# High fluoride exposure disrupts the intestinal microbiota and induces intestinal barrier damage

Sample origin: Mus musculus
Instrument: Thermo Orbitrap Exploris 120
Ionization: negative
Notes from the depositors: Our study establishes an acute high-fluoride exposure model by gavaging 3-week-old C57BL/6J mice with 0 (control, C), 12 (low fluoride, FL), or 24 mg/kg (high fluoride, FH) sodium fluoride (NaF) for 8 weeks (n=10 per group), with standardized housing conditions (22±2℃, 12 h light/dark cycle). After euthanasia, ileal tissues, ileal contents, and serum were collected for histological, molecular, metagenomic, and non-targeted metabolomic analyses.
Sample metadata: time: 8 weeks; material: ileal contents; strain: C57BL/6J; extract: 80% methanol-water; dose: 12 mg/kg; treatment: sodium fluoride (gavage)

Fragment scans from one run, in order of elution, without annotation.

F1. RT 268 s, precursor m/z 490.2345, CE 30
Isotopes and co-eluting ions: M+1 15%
m/z (Th)|INTENSITY
490.238|1000
98.956|11
96.960|6

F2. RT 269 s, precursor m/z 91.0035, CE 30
m/z (Th)|INTENSITY
44.998|1000

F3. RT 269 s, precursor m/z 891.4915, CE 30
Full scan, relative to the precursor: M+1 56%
m/z (Th)|INTENSITY
487.235|1000
485.219|57
488.239|53
485.292|42

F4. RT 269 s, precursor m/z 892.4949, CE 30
m/z (Th)|INTENSITY
487.235|1000
488.239|301
485.291|104
486.294|48
485.217|35
489.237|22

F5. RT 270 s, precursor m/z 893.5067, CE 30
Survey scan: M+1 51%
m/z (Th)|INTENSITY
487.235|1000
488.239|94
485.292|65
489.237|36
486.295|32

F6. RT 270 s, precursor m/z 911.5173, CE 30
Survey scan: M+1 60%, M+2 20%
m/z (Th)|INTENSITY
487.235|1000
488.238|75

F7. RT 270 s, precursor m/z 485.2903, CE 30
m/z (Th)|INTENSITY
485.289|1000
53.922|44
53.915|27
96.960|17
53.918|9
423.291|8
439.278|7
441.302|7

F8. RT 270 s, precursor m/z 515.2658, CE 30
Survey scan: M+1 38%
m/z (Th)|INTENSITY
515.272|1000
441.300|25
485.291|9

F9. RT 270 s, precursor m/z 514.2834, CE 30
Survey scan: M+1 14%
m/z (Th)|INTENSITY
514.283|1000
513.284|12
514.080|7
514.484|7
514.443|6

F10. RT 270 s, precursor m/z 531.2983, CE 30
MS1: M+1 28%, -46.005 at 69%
m/z (Th)|INTENSITY
531.298|1000
486.292|89
59.034|39
485.290|26
96.960|20
464.300|16
487.311|12
133.080|5

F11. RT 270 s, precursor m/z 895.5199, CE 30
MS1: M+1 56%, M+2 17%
m/z (Th)|INTENSITY
487.235|1000
488.238|254
489.237|169
489.320|29
486.295|28

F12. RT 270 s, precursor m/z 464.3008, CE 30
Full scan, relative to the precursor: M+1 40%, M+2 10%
m/z (Th)|INTENSITY
464.299|1000
74.025|41

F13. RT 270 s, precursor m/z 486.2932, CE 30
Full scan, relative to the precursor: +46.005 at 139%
m/z (Th)|INTENSITY
486.293|1000
96.960|96
54.034|42
61.988|39
60.028|17
54.026|15
424.293|8
442.305|7
116.929|6
450.145|5

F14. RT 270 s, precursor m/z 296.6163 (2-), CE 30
m/z (Th)|INTENSITY
296.616|1000
253.123|71
96.960|40
298.116|39
496.273|34
165.056|27
189.055|19
107.050|17
497.277|12
121.066|10
134.895|6

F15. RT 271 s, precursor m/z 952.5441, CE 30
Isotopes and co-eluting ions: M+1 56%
m/z (Th)|INTENSITY
487.235|1000
488.238|50

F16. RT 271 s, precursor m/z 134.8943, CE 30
m/z (Th)|INTENSITY
134.894|1000
134.867|42
134.922|9
135.031|6

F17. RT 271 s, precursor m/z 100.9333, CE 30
m/z (Th)|INTENSITY
100.933|1000
73.029|15

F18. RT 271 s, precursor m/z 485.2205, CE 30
m/z (Th)|INTENSITY
485.218|1000
53.922|126
53.915|57
96.960|51
53.918|25
441.301|21
423.291|19

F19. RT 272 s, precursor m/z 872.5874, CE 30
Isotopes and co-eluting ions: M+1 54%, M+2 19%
m/z (Th)|INTENSITY
464.300|1000
465.306|90
463.305|31

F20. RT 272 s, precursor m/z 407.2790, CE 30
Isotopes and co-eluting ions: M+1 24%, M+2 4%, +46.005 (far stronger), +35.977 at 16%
m/z (Th)|INTENSITY
407.278|1000
405.264|7

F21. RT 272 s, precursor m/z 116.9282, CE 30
m/z (Th)|INTENSITY
116.928|1000
99.926|15
73.029|10

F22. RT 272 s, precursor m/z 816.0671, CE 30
m/z (Th)|INTENSITY
407.278|1000
408.282|175

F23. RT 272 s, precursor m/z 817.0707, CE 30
m/z (Th)|INTENSITY
408.282|1000
407.279|979
409.285|118

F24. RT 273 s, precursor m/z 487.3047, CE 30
m/z (Th)|INTENSITY
487.301|1000
96.960|138

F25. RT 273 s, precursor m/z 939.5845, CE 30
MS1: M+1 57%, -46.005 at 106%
m/z (Th)|INTENSITY
531.298|1000
532.301|64
487.234|38

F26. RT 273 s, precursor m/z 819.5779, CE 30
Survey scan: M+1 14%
m/z (Th)|INTENSITY
409.285|1000
408.282|875
410.288|569
407.279|367
411.291|135

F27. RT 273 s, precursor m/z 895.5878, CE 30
m/z (Th)|INTENSITY
487.232|1000
487.304|151
488.237|82
486.295|22

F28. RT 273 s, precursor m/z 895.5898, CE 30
m/z (Th)|INTENSITY
487.233|1000
487.304|124
488.237|76

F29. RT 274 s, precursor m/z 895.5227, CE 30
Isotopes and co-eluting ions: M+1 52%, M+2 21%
m/z (Th)|INTENSITY
487.233|1000
487.305|114
488.237|53

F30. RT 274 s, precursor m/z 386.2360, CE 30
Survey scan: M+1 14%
m/z (Th)|INTENSITY
386.236|1000
79.957|9
120.012|6

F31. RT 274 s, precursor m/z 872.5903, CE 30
m/z (Th)|INTENSITY
465.320|1000
466.324|71
464.305|52
407.279|21

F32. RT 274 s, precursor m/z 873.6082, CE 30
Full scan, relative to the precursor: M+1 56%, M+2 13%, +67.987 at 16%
m/z (Th)|INTENSITY
465.320|1000
466.324|77
464.307|38
407.279|22

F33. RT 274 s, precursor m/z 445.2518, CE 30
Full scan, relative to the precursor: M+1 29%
m/z (Th)|INTENSITY
407.278|1000
445.253|340
80.965|269
79.957|188
329.233|144
64.048|131
98.907|125
188.915|120
164.845|118

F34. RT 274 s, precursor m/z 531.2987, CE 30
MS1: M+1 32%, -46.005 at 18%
m/z (Th)|INTENSITY
531.297|1000
59.034|41
485.292|7

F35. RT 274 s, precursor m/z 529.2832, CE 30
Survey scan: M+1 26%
m/z (Th)|INTENSITY
529.282|1000
96.960|8

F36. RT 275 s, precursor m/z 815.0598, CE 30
m/z (Th)|INTENSITY
407.278|1000
425.290|33

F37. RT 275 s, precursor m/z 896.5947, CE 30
m/z (Th)|INTENSITY
487.235|1000
488.238|815
487.307|723
488.311|472
489.236|78
489.318|49

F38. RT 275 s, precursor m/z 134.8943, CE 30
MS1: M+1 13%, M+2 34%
m/z (Th)|INTENSITY
134.894|1000
117.919|12

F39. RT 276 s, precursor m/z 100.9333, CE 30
m/z (Th)|INTENSITY
100.933|1000
73.029|8

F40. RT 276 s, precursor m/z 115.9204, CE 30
m/z (Th)|INTENSITY
115.920|1000
99.926|52

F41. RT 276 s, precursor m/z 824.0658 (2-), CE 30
m/z (Th)|INTENSITY
407.279|1000
423.274|388
408.283|225
424.277|87
425.289|76
409.286|24

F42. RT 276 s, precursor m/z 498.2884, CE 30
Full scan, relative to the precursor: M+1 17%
m/z (Th)|INTENSITY
498.287|1000
89.025|16

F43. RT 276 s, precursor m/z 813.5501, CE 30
m/z (Th)|INTENSITY
405.263|1000
407.279|654
404.252|71
403.248|67
406.267|39
425.290|36
408.282|33

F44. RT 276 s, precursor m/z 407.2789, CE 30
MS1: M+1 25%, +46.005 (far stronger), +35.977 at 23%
m/z (Th)|INTENSITY
407.278|1000
405.264|16

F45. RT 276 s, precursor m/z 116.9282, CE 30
m/z (Th)|INTENSITY
116.928|1000
99.926|16
73.029|8

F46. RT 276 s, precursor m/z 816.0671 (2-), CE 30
m/z (Th)|INTENSITY
407.279|1000
408.282|172
425.290|33

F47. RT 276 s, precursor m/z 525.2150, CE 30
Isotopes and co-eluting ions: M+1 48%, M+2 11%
m/z (Th)|INTENSITY
116.928|1000
152.996|891
437.266|257
438.270|147
78.959|119
153.999|51
171.006|37
80.965|24

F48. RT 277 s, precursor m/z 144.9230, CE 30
m/z (Th)|INTENSITY
100.933|1000
101.934|23

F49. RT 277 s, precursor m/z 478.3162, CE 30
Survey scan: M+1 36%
m/z (Th)|INTENSITY
478.316|1000
88.040|64

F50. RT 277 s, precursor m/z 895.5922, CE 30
m/z (Th)|INTENSITY
487.236|1000
487.307|381
488.238|72
488.312|24
407.279|23
443.316|21

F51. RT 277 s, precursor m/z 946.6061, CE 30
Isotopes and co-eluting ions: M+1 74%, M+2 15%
m/z (Th)|INTENSITY
538.319|1000
539.323|86

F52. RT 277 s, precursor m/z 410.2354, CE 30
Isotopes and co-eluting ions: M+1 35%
m/z (Th)|INTENSITY
410.235|1000
112.937|27
162.023|8
79.958|7
152.996|6

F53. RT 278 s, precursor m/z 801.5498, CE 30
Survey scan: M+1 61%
m/z (Th)|INTENSITY
393.263|1000
394.267|65
407.279|34

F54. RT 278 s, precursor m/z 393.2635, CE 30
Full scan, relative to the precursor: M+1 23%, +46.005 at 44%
m/z (Th)|INTENSITY
393.263|1000
311.221|7

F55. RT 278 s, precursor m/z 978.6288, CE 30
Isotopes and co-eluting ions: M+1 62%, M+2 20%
m/z (Th)|INTENSITY
570.342|1000
571.346|64

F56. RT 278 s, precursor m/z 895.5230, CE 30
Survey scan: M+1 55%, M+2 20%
m/z (Th)|INTENSITY
487.235|1000
487.308|337
488.239|57
407.279|26

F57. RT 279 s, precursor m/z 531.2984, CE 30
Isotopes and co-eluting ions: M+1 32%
m/z (Th)|INTENSITY
531.297|1000
59.034|42

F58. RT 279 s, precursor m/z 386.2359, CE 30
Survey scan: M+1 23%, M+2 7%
m/z (Th)|INTENSITY
386.236|1000
79.957|7

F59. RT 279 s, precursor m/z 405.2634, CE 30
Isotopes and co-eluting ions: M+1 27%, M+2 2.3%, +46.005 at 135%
m/z (Th)|INTENSITY
405.262|1000
361.274|9

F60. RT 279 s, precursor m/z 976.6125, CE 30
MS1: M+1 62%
m/z (Th)|INTENSITY
570.342|1000
571.345|58
